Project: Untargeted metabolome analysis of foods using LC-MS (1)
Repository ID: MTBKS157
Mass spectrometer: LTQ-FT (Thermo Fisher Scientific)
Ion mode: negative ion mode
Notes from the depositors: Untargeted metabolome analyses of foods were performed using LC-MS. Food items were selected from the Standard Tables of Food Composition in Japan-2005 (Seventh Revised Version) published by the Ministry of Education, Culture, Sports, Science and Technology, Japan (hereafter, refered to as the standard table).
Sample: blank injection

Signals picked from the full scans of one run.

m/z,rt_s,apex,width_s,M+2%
613.848,40,5.8e2,38,-
690.595,45,4.9e2,16,-
613.839,70,5.6e2,27,-
1348.948,72,5.2e2,16,-
613.828,80,4.8e2,32,-
613.820,93,4.7e2,26,-
690.564,98,5.4e2,32,-
690.552,107,4.5e2,14,-
690.535,109,5.3e2,53,-
613.841,112,4.7e2,24,-
690.560,146,5.7e2,50,-
613.831,149,5.9e2,42,-
613.821,151,5.6e2,35,-
690.549,157,5.3e2,40,-
1348.948,164,5.6e2,63,-
690.533,181,5.3e2,21,-
690.540,191,5.5e2,23,-
690.554,206,5.0e2,13,-
613.838,217,5.8e2,29,-
690.574,223,4.9e2,22,-
552.432,231,4.6e2,24,-
690.541,236,5.2e2,21,-
1348.947,236,4.9e2,10,-
690.562,254,5.7e2,27,-
1348.949,260,5.7e2,16,-
613.822,292,6.0e2,45,-
690.549,292,5.8e2,43,-
307.856,306,2.1e3,14,-
146.938,306,1.1e3,10,-
690.559,306,6.7e2,35,-
613.842,309,7.1e2,13,-
690.570,309,7.0e2,19,-
552.459,309,5.1e2,10,-
613.826,332,5.0e2,18,-
690.532,345,5.0e2,34,-
690.548,354,5.8e2,13,-
307.856,354,4.9e2,22,-
352.854,359,1.5e3,72,-
613.805,361,5.9e2,34,-
613.827,372,5.3e2,40,-
